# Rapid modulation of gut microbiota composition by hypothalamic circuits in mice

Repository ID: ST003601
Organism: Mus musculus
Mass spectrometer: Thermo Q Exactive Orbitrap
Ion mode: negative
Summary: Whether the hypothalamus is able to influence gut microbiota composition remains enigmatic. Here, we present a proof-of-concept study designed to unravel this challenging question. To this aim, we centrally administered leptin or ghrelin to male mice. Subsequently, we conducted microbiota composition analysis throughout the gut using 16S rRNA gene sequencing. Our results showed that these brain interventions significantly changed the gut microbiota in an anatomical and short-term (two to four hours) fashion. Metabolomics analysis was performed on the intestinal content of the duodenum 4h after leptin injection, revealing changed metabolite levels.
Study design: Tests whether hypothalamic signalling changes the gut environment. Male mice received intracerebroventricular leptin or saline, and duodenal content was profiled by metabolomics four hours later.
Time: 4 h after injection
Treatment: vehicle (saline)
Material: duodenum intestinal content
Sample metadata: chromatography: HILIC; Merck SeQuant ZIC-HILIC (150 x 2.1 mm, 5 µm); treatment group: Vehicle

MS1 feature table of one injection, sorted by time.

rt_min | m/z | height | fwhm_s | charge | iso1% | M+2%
9.61 | 387.225 | 2.7e5 | 22 | - | - | -
9.61 | 320.129 | 2.2e5 | 13 | - | - | -
9.61 | 328.994 | 1.8e5 | 19 | - | - | -
9.61 | 170.872 | 1.7e5 | 13 | - | - | -
9.61 | 209.935 | 1.6e5 | 10 | - | - | -
9.61 | 414.236 | 1.5e5 | 13 | - | - | -
9.61 | 450.212 | 1.3e5 | 16 | - | - | -
9.61 | 172.869 | 1.3e5 | 16 | - | - | -
9.61 | 130.931 | 1.2e5 | 64 | - | - | -
9.61 | 336.157 | 1.0e5 | 22 | - | - | -
9.61 | 344.183 | 8.7e4 | 13 | - | - | -
9.61 | 222.903 | 8.2e4 | 26 | - | - | -
9.61 | 498.289 | 7.4e4 | 42 | - | - | -
9.61 | 63.993 | 7.3e4 | 29 | - | - | -
9.61 | 118.905 | 7.3e4 | 57 | - | - | -
9.61 | 162.984 | 7.2e4 | 38 | - | - | -
9.61 | 116.909 | 6.0e4 | 26 | - | - | -
9.61 | 305.045 | 5.7e4 | 16 | - | - | -
9.66 | 231.135 | 5.8e5 | 19 | - | - | -
9.66 | 642.348 | 4.0e5 | 13 | - | - | -
9.66 | 403.220 | 3.3e5 | 13 | - | - | -
9.66 | 459.246 | 3.1e5 | 26 | - | - | -
9.66 | 235.954 | 1.6e5 | 13 | - | - | -
9.66 | 112.989 | 1.1e5 | 32 | - | - | -
9.66 | 133.057 | 8.2e4 | 32 | - | - | -
9.66 | 802.562 | 6.3e4 | 26 | - | - | -
9.66 | 213.125 | 4.2e4 | 42 | - | - | -
9.71 | 258.146 | 8.7e5 | 16 | - | - | -
9.71 | 150.024 | 8.1e5 | 10 | - | - | -
9.71 | 334.144 | 4.3e5 | 13 | - | - | -
9.71 | 470.262 | 3.0e5 | 16 | - | - | -
9.71 | 370.121 | 2.7e5 | 16 | - | - | -
9.71 | 190.929 | 2.6e5 | 61 | - | - | -
9.71 | 314.172 | 2.6e5 | 13 | - | - | -
9.71 | 248.922 | 2.4e5 | 26 | - | - | -
9.71 | 357.215 | 2.2e5 | 13 | - | - | -
9.71 | 294.123 | 1.9e5 | 26 | - | - | -
9.71 | 488.272 | 1.6e5 | 29 | - | - | -
9.71 | 255.093 | 1.6e5 | 16 | - | - | -
9.71 | 350.149 | 1.0e5 | 19 | - | - | -
9.71 | 84.991 | 4.6e4 | 67 | - | - | -
9.71 | 125.930 | 3.4e4 | 26 | - | - | -
9.77 | 278.115 | 6.7e5 | 10 | - | - | -
9.77 | 259.816 | 5.8e5 | 19 | - | - | -
9.77 | 219.081 | 4.9e5 | 19 | - | - | -
9.77 | 253.096 | 4.8e5 | 16 | - | - | -
9.77 | 287.080 | 3.6e5 | 19 | - | - | -
9.77 | 545.293 | 3.0e5 | 13 | - | - | -
9.77 | 395.170 | 2.1e5 | 16 | - | - | -
9.77 | 368.160 | 1.7e5 | 16 | - | - | -
9.77 | 456.246 | 1.6e5 | 16 | - | - | -
9.77 | 162.848 | 1.3e5 | 26 | - | - | -
9.77 | 314.099 | 1.1e5 | 16 | - | - | -
9.77 | 435.192 | 1.1e5 | 16 | - | - | -
9.77 | 280.115 | 9.6e4 | 23 | - | - | -
9.77 | 146.940 | 9.3e4 | 54 | - | - | -
9.77 | 277.119 | 8.7e4 | 26 | - | - | -
9.77 | 107.995 | 6.5e4 | 54 | - | - | -
9.77 | 138.861 | 6.4e4 | 109 | - | - | -
9.77 | 94.012 | 6.2e4 | 86 | - | - | -
9.77 | 192.930 | 4.7e4 | 48 | - | - | -
9.77 | 84.944 | 4.5e4 | 35 | - | - | -
9.77 | 397.168 | 3.8e4 | 32 | - | - | -
9.82 | 212.024 | 3.4e5 | 13 | - | - | -
9.82 | 292.130 | 2.1e5 | 13 | - | - | -
9.82 | 341.183 | 1.7e5 | 16 | - | - | -
9.82 | 80.966 | 1.3e5 | 16 | - | - | -
9.82 | 474.257 | 7.7e4 | 23 | - | - | -
9.82 | 529.298 | 7.4e4 | 42 | - | - | -
9.82 | 124.016 | 6.0e4 | 32 | - | - | -
9.88 | 71.014 | 5.9e5 | 38 | - | - | -
9.88 | 161.047 | 4.3e5 | 13 | - | - | -
9.88 | 324.133 | 3.4e5 | 26 | - | - | -
9.88 | 113.026 | 3.2e5 | 13 | - | - | -
9.88 | 330.167 | 3.0e5 | 32 | 1 | 24 | -
9.88 | 143.036 | 2.6e5 | 13 | - | - | -
9.88 | 445.231 | 2.3e5 | 13 | - | - | -
9.88 | 387.189 | 1.7e5 | 16 | - | - | -
9.88 | 405.180 | 1.5e5 | 13 | - | - | -
9.88 | 206.104 | 1.3e5 | 16 | - | - | -
9.88 | 326.130 | 1.3e5 | 23 | - | - | -
9.88 | 351.153 | 9.5e4 | 23 | - | - | -
9.88 | 134.001 | 7.6e4 | 89 | - | - | -
9.88 | 88.005 | 7.5e4 | 144 | - | - | -
9.88 | 152.987 | 5.5e4 | 23 | - | - | -
9.88 | 135.022 | 5.0e4 | 51 | - | - | -
9.88 | 90.985 | 4.1e4 | 23 | - | - | -
9.88 | 248.078 | 3.8e4 | 16 | - | - | -
9.93 | 322.141 | 7.1e5 | 13 | - | - | -
9.93 | 329.183 | 4.2e5 | 16 | - | - | -
9.93 | 401.204 | 3.6e5 | 13 | - | - | -
9.93 | 359.194 | 2.6e5 | 26 | - | - | -
9.93 | 332.183 | 2.4e5 | 26 | - | - | -
9.93 | 236.971 | 2.1e5 | 23 | - | - | -
9.93 | 391.166 | 1.9e5 | 19 | - | - | -
9.93 | 248.054 | 1.9e5 | 13 | - | - | -
9.93 | 358.118 | 1.5e5 | 19 | - | - | -
9.93 | 112.989 | 1.3e5 | 13 | - | - | -
9.93 | 163.041 | 9.0e4 | 19 | - | - | -
9.93 | 183.000 | 5.9e4 | 29 | - | - | -
9.93 | 144.993 | 4.7e4 | 51 | - | - | -
9.98 | 90.982 | 3.2e5 | 35 | - | - | -
9.98 | 365.160 | 3.2e5 | 16 | - | - | -
9.98 | 316.152 | 2.4e5 | 13 | - | - | -
9.98 | 367.157 | 1.3e5 | 19 | - | - | -
9.98 | 238.021 | 8.5e4 | 38 | - | - | -
9.98 | 73.971 | 4.6e4 | 47 | - | - | -
9.98 | 391.872 | 4.3e4 | 32 | - | - | -
10.04 | 251.104 | 8.4e5 | 12 | - | - | -
10.04 | 245.114 | 4.3e5 | 12 | - | - | -
10.04 | 317.010 | 4.3e5 | 12 | - | - | -
10.04 | 182.047 | 4.1e5 | 9 | - | - | -
10.04 | 296.982 | 1.5e5 | 19 | - | - | -
10.04 | 310.932 | 6.4e4 | 16 | - | - | -
10.09 | 119.036 | 4.8e5 | 22 | - | - | -
10.09 | 73.030 | 4.7e5 | 12 | - | - | -
10.09 | 130.052 | 4.5e5 | 28 | - | - | -
10.09 | 199.039 | 3.2e5 | 9 | - | - | -
10.09 | 116.037 | 3.1e5 | 47 | - | - | -
10.09 | 103.005 | 2.9e5 | 32 | - | - | -
10.09 | 102.021 | 2.8e5 | 12 | - | - | -
10.09 | 190.055 | 2.7e5 | 28 | - | - | -
10.09 | 82.980 | 2.7e5 | 12 | - | - | -
10.09 | 83.976 | 2.6e5 | 12 | - | - | -
10.09 | 200.956 | 2.5e5 | 12 | - | - | -
10.09 | 187.020 | 2.4e5 | 16 | - | - | -
10.09 | 172.099 | 2.2e5 | 47 | - | - | -
10.09 | 145.052 | 1.9e5 | 79 | - | - | -
10.09 | 249.091 | 1.9e5 | 16 | - | - | -
10.09 | 150.036 | 1.1e5 | 28 | - | - | -
10.09 | 128.019 | 8.7e4 | 51 | - | - | -
10.09 | 122.026 | 7.5e4 | 64 | - | - | -
10.09 | 134.051 | 7.0e4 | 38 | - | - | -
10.09 | 188.094 | 5.7e4 | 47 | - | - | -
10.09 | 471.256 | 4.5e4 | 12 | - | - | -
10.09 | 157.015 | 2.7e4 | 16 | - | - | -
10.14 | 315.167 | 8.2e5 | 12 | - | - | -
10.14 | 149.046 | 6.0e5 | 25 | - | - | -
10.14 | 351.144 | 5.3e5 | 12 | 1 | 22 | -
10.14 | 222.027 | 3.3e5 | 44 | - | - | -
10.14 | 378.163 | 2.4e5 | 9 | - | - | -
10.14 | 278.114 | 1.7e5 | 12 | - | - | -
10.14 | 160.063 | 1.6e5 | 44 | - | - | -
10.14 | 390.870 | 1.5e5 | 51 | - | - | -
10.14 | 102.958 | 1.1e5 | 35 | - | - | -
10.14 | 72.993 | 1.1e5 | 83 | - | - | -
10.14 | 177.041 | 1.0e5 | 38 | - | - | -
10.14 | 136.035 | 9.3e4 | 32 | - | - | -
10.14 | 78.919 | 9.2e4 | 19 | - | - | -
10.14 | 360.178 | 7.8e4 | 16 | - | - | -
10.14 | 199.002 | 7.4e4 | 13 | - | - | -
10.14 | 114.021 | 6.4e4 | 83 | - | - | -
10.14 | 121.006 | 4.7e4 | 67 | - | - | -
10.14 | 305.045 | 3.4e4 | 35 | - | - | -
10.19 | 120.014 | 7.5e5 | 47 | - | - | -
10.19 | 360.072 | 6.1e5 | 10 | - | - | -
10.19 | 487.252 | 5.6e5 | 16 | - | - | -
10.19 | 133.011 | 4.5e5 | 25 | - | - | -
10.19 | 354.144 | 2.0e5 | 22 | - | - | -
10.19 | 273.020 | 1.9e5 | 60 | - | - | -
10.19 | 472.241 | 1.8e5 | 9 | - | - | -
10.19 | 203.937 | 1.7e5 | 32 | - | - | -
10.19 | 345.178 | 1.6e5 | 22 | - | - | -
10.19 | 389.205 | 1.2e5 | 32 | - | - | -
10.19 | 400.221 | 1.0e5 | 19 | - | - | -
10.19 | 129.938 | 9.2e4 | 38 | - | - | -
10.19 | 133.056 | 8.5e4 | 67 | - | - | -
10.19 | 300.156 | 7.3e4 | 19 | - | - | -
10.19 | 177.035 | 7.2e4 | 73 | - | - | -
10.19 | 122.010 | 5.8e4 | 19 | - | - | -
10.19 | 325.042 | 4.5e4 | 64 | - | - | -
10.19 | 403.307 | 3.8e4 | 41 | - | - | -
10.19 | 255.010 | 3.4e4 | 41 | - | - | -
10.24 | 254.015 | 4.8e5 | 25 | - | - | -
10.24 | 187.862 | 4.8e5 | 22 | - | - | -
10.24 | 244.130 | 4.0e5 | 13 | - | - | -
10.24 | 405.145 | 3.3e5 | 10 | - | - | -
10.24 | 318.167 | 3.3e5 | 25 | - | - | -
10.24 | 228.999 | 1.8e5 | 35 | - | - | -
10.24 | 157.932 | 1.4e5 | 29 | - | - | -
10.24 | 142.945 | 9.4e4 | 29 | - | - | -
10.24 | 415.220 | 9.2e4 | 16 | - | - | -
10.24 | 231.920 | 8.5e4 | 41 | - | - | -
10.24 | 185.948 | 7.9e4 | 51 | - | - | -
10.24 | 175.943 | 7.4e4 | 29 | - | - | -
10.24 | 148.025 | 4.5e4 | 25 | - | - | -
10.24 | 126.021 | 4.4e4 | 57 | - | - | -
10.30 | 255.822 | 6.3e5 | 19 | - | - | -
10.30 | 257.819 | 5.6e5 | 19 | - | - | -
10.30 | 129.021 | 3.6e5 | 144 | - | - | -
10.30 | 90.981 | 3.1e5 | 28 | - | - | -
10.30 | 138.972 | 2.4e5 | 13 | - | - | -
10.30 | 158.848 | 2.2e5 | 25 | - | - | -
10.30 | 186.935 | 2.0e5 | 51 | 1 | 22 | -
10.30 | 259.816 | 1.8e5 | 19 | - | - | -
10.30 | 184.994 | 1.4e5 | 32 | - | - | -
10.30 | 90.993 | 1.2e5 | 41 | - | - | -
10.30 | 231.944 | 8.5e4 | 22 | - | - | -
10.30 | 231.942 | 8.0e4 | 25 | - | - | -
10.30 | 113.001 | 8.0e4 | 86 | - | - | -
10.30 | 85.030 | 6.6e4 | 51 | - | - | -
10.30 | 416.215 | 6.3e4 | 25 | - | - | -
10.30 | 408.881 | 6.1e4 | 25 | - | - | -
10.30 | 258.819 | 3.4e4 | 19 | - | - | -
10.35 | 390.134 | 8.7e5 | 10 | - | - | -
10.35 | 98.950 | 5.3e5 | 22 | - | - | -
10.35 | 233.930 | 3.4e5 | 32 | - | - | -
10.35 | 375.189 | 3.3e5 | 13 | - | - | -
10.35 | 249.942 | 2.8e5 | 29 | - | - | -
10.35 | 267.953 | 2.7e5 | 29 | - | - | -
10.35 | 208.935 | 2.4e5 | 22 | - | - | -
10.35 | 112.989 | 2.0e5 | 29 | - | - | -
10.35 | 332.125 | 1.9e5 | 13 | - | - | -
10.35 | 100.947 | 1.6e5 | 19 | - | - | -
10.35 | 411.166 | 1.5e5 | 10 | - | - | -
10.35 | 302.073 | 1.3e5 | 48 | - | - | -
10.35 | 196.055 | 9.7e4 | 41 | - | - | -
10.35 | 210.932 | 9.0e4 | 22 | - | - | -
10.35 | 425.181 | 6.2e4 | 35 | - | - | -
10.40 | 173.094 | 8.0e5 | 13 | - | - | -
10.40 | 229.938 | 6.3e5 | 32 | - | - | -
10.40 | 444.210 | 4.7e5 | 10 | - | - | -
10.40 | 236.971 | 4.6e5 | 19 | - | - | -
10.40 | 82.955 | 4.3e5 | 19 | - | - | -
10.40 | 248.922 | 3.6e5 | 29 | - | - | -
10.40 | 124.956 | 2.1e5 | 22 | - | - | -
10.40 | 84.952 | 1.8e5 | 29 | - | - | -
10.40 | 188.943 | 1.5e5 | 29 | - | - | -
10.40 | 236.005 | 1.3e5 | 35 | - | - | -
10.40 | 235.954 | 1.3e5 | 19 | - | - | -
10.40 | 96.961 | 1.2e5 | 35 | - | - | -
10.40 | 371.194 | 1.0e5 | 16 | - | - | -
10.40 | 111.010 | 9.4e4 | 32 | - | - | -
10.40 | 381.163 | 8.9e4 | 19 | - | - | -
10.40 | 245.947 | 8.6e4 | 32 | - | - | -
10.40 | 142.983 | 7.9e4 | 22 | - | - | -
10.40 | 134.896 | 6.0e4 | 16 | - | - | -
10.40 | 183.006 | 5.8e4 | 32 | - | - | -
10.40 | 115.041 | 5.2e4 | 57 | - | - | -
10.40 | 255.019 | 5.0e4 | 16 | - | - | -
10.40 | 204.067 | 5.0e4 | 41 | - | - | -
10.40 | 141.987 | 4.5e4 | 64 | - | - | -
10.40 | 158.047 | 3.4e4 | 29 | - | - | -
10.46 | 529.262 | 1.5e5 | 16 | - | - | -
10.46 | 125.002 | 1.2e5 | 16 | - | - | -
10.46 | 144.925 | 1.2e5 | 22 | - | - | -
10.46 | 116.930 | 1.0e5 | 22 | - | - | -
10.46 | 100.935 | 8.7e4 | 19 | - | - | -
10.46 | 320.128 | 5.9e4 | 19 | - | - | -
10.46 | 124.016 | 5.3e4 | 25 | - | - | -
10.46 | 417.199 | 4.6e4 | 22 | - | - | -
10.46 | 162.057 | 3.2e4 | 25 | - | - | -
10.51 | 190.019 | 7.8e5 | 19 | - | - | -
10.51 | 112.042 | 3.3e5 | 19 | - | - | -
10.51 | 205.066 | 2.8e5 | 13 | - | - | -
10.51 | 125.037 | 1.3e5 | 35 | - | - | -
10.51 | 614.317 | 1.2e5 | 22 | - | - | -
10.51 | 404.036 | 1.1e5 | 9 | - | - | -
10.51 | 346.162 | 8.2e4 | 19 | - | - | -
10.51 | 122.977 | 6.6e4 | 22 | - | - | -
10.51 | 453.286 | 5.2e4 | 98 | - | - | -
10.56 | 154.016 | 7.6e5 | 16 | - | - | -
10.56 | 146.047 | 4.8e5 | 44 | - | - | -
10.56 | 146.083 | 4.3e5 | 19 | - | - | -
10.56 | 147.031 | 3.9e5 | 41 | - | - | -
10.56 | 274.141 | 3.6e5 | 16 | - | - | -
10.56 | 131.036 | 3.0e5 | 60 | - | - | -
10.56 | 158.083 | 2.3e5 | 51 | - | - | -
10.56 | 193.036 | 2.0e5 | 19 | - | - | -
10.56 | 196.075 | 2.0e5 | 13 | - | - | -
10.56 | 316.152 | 1.8e5 | 25 | - | - | -
10.56 | 178.052 | 1.6e5 | 44 | - | - | -
10.56 | 144.068 | 1.6e5 | 29 | - | - | -
10.56 | 315.168 | 1.6e5 | 13 | - | - | -
10.56 | 430.231 | 1.6e5 | 9 | - | - | -
10.56 | 125.000 | 1.5e5 | 19 | - | - | -
10.56 | 156.003 | 1.4e5 | 13 | - | - | -
10.56 | 600.300 | 1.4e5 | 16 | - | - | -
10.56 | 88.989 | 1.2e5 | 86 | - | - | -
10.56 | 126.906 | 1.2e5 | 13 | - | - | -
10.56 | 192.068 | 1.1e5 | 60 | - | - | -
10.56 | 187.098 | 1.1e5 | 44 | - | - | -
10.56 | 80.917 | 1.1e5 | 9 | - | - | -
10.56 | 132.014 | 1.0e5 | 13 | - | - | -
10.56 | 205.036 | 9.7e4 | 32 | - | - | -
10.56 | 188.076 | 9.4e4 | 16 | - | - | -
10.56 | 310.118 | 9.2e4 | 16 | - | - | -
10.56 | 327.233 | 8.5e4 | 98 | - | - | -
10.56 | 189.041 | 7.3e4 | 41 | - | - | -
10.56 | 373.173 | 7.0e4 | 13 | - | - | -
10.56 | 217.066 | 6.6e4 | 25 | - | - | -
10.56 | 304.236 | 5.9e4 | 105 | - | - | -
10.56 | 171.067 | 5.7e4 | 32 | - | - | -
10.56 | 280.236 | 5.4e4 | 25 | - | - | -
10.56 | 202.073 | 5.2e4 | 35 | - | - | -
10.56 | 181.052 | 4.7e4 | 22 | - | - | -
10.56 | 208.055 | 4.1e4 | 44 | - | - | -
10.56 | 156.068 | 4.0e4 | 47 | - | - | -
10.56 | 172.062 | 3.9e4 | 22 | - | - | -
10.61 | 219.015 | 5.6e5 | 41 | 1 | 5 | -
10.61 | 301.152 | 4.2e5 | 19 | - | - | -
10.61 | 197.067 | 4.1e5 | 41 | - | - | -
10.61 | 151.062 | 3.6e5 | 16 | - | - | -
10.61 | 90.981 | 3.6e5 | 22 | - | - | -
10.61 | 244.130 | 3.4e5 | 13 | - | - | -
10.61 | 239.077 | 2.8e5 | 13 | - | - | -
10.61 | 237.062 | 2.4e5 | 44 | - | - | -
10.61 | 172.026 | 2.3e5 | 13 | - | - | -
10.61 | 188.057 | 2.1e5 | 54 | - | - | -
10.61 | 513.267 | 2.1e5 | 9 | - | - | -
10.61 | 277.086 | 2.1e5 | 9 | - | - | -
10.61 | 258.146 | 2.0e5 | 13 | - | - | -
10.61 | 218.104 | 1.7e5 | 47 | - | - | -
10.61 | 224.130 | 1.5e5 | 29 | - | - | -
10.61 | 144.014 | 1.2e5 | 35 | - | - | -
10.61 | 173.058 | 1.1e5 | 35 | - | - | -
10.61 | 162.024 | 1.1e5 | 19 | - | - | -
10.61 | 131.047 | 9.2e4 | 19 | - | - | -
10.61 | 132.031 | 9.0e4 | 16 | - | - | -
10.61 | 202.036 | 8.8e4 | 44 | - | - | -
10.61 | 165.057 | 8.6e4 | 51 | - | - | -
10.61 | 144.031 | 8.3e4 | 89 | - | - | -
10.61 | 138.021 | 8.0e4 | 41 | - | - | -
10.61 | 243.062 | 7.6e4 | 47 | - | - | -
10.61 | 187.073 | 6.6e4 | 41 | - | - | -
10.61 | 140.037 | 6.4e4 | 79 | - | - | -
10.61 | 400.279 | 6.1e4 | 19 | - | - | -
10.61 | 201.114 | 3.8e4 | 22 | - | - | -
10.67 | 248.078 | 1.9e5 | 45 | - | - | -
10.67 | 221.031 | 1.3e5 | 41 | - | - | -
10.72 | 290.065 | 3.5e5 | 16 | - | - | -
10.72 | 203.104 | 2.3e5 | 9 | - | - | -
10.72 | 145.951 | 1.7e5 | 25 | - | - | -
10.72 | 374.026 | 1.4e5 | 13 | - | - | -
10.72 | 157.038 | 9.2e4 | 41 | - | - | -
10.72 | 454.776 | 3.0e4 | 13 | - | - | -
10.77 | 128.965 | 6.3e5 | 16 | - | - | -
10.77 | 120.929 | 3.6e5 | 19 | - | - | -
10.77 | 137.106 | 3.5e5 | 22 | - | - | -
10.77 | 172.987 | 2.4e5 | 22 | - | - | -
10.77 | 128.999 | 2.0e5 | 16 | - | - | -
10.77 | 136.036 | 1.7e5 | 38 | - | - | -
10.77 | 286.853 | 1.5e5 | 16 | - | - | -
10.77 | 194.068 | 1.3e5 | 41 | - | - | -
10.77 | 202.893 | 1.1e5 | 13 | - | - | -
10.77 | 137.037 | 9.4e4 | 89 | - | - | -
10.77 | 288.851 | 8.5e4 | 16 | - | - | -
10.77 | 185.057 | 8.4e4 | 45 | - | - | -
10.77 | 150.041 | 7.7e4 | 57 | - | - | -
10.77 | 370.815 | 7.4e4 | 13 | - | - | -
10.77 | 125.026 | 4.9e4 | 57 | - | - | -
10.83 | 466.803 | 6.9e5 | 16 | - | - | -
10.83 | 550.763 | 5.3e5 | 16 | - | - | -
10.83 | 634.728 | 2.1e5 | 13 | - | - | -
10.83 | 300.878 | 2.1e5 | 13 | - | - | -
10.83 | 280.908 | 1.6e5 | 26 | - | - | -
10.83 | 718.689 | 1.4e5 | 10 | - | - | -
10.83 | 185.094 | 9.3e4 | 22 | - | - | -
10.83 | 364.870 | 8.8e4 | 19 | - | - | -
10.88 | 128.957 | 8.4e5 | 16 | - | - | -
10.88 | 128.921 | 1.9e5 | 16 | - | - | -
10.88 | 128.951 | 1.3e5 | 16 | - | - | -
10.88 | 91.991 | 7.0e4 | 51 | - | - | -
10.93 | 288.974 | 8.5e5 | 10 | - | - | -
10.93 | 114.057 | 2.7e5 | 54 | - | - | -
10.93 | 197.941 | 1.6e5 | 10 | - | - | -
10.93 | 174.100 | 1.2e5 | 92 | - | - | -
10.93 | 180.017 | 9.9e4 | 51 | - | - | -
11.04 | 154.059 | 3.6e5 | 48 | - | - | -
11.04 | 191.996 | 3.3e5 | 13 | - | - | -
11.04 | 124.042 | 7.0e4 | 57 | - | - | -
11.04 | 210.078 | 4.2e4 | 32 | - | - | -
11.09 | 126.937 | 7.4e5 | 10 | - | - | -
11.09 | 98.950 | 2.0e5 | 13 | - | - | -
11.09 | 120.071 | 7.1e4 | 54 | - | - | -
11.09 | 176.057 | 6.0e4 | 29 | - | - | -
11.09 | 213.125 | 4.5e4 | 22 | - | - | -
11.15 | 105.020 | 7.0e5 | 35 | - | - | -
11.15 | 140.987 | 6.5e5 | 13 | - | - | -
11.15 | 274.140 | 5.3e5 | 13 | - | - | -
11.15 | 128.934 | 5.2e5 | 13 | - | - | -
11.15 | 122.059 | 3.8e5 | 10 | - | - | -
11.15 | 165.042 | 3.2e5 | 16 | - | - | -
11.15 | 345.178 | 3.0e5 | 22 | - | - | -
11.15 | 187.943 | 2.7e5 | 13 | - | - | -
11.15 | 82.955 | 2.6e5 | 10 | - | - | -
11.15 | 218.964 | 2.5e5 | 13 | - | - | -
11.15 | 179.057 | 2.4e5 | 16 | - | - | -
11.15 | 232.932 | 2.0e5 | 16 | - | - | -
11.15 | 217.120 | 1.9e5 | 19 | - | - | -
11.15 | 514.284 | 1.9e5 | 19 | 1 | 25 | -
11.15 | 190.019 | 1.9e5 | 16 | - | - | -
11.15 | 164.057 | 1.8e5 | 10 | - | - | -
11.15 | 177.035 | 1.7e5 | 10 | - | - | -
11.15 | 686.143 | 1.7e5 | 19 | - | - | -
11.15 | 203.937 | 1.4e5 | 13 | - | - | -
11.15 | 83.026 | 1.2e5 | 13 | - | - | -
11.15 | 169.052 | 1.2e5 | 16 | - | - | -
11.15 | 229.938 | 1.1e5 | 13 | - | - | -
11.15 | 143.000 | 1.0e5 | 19 | - | - | -
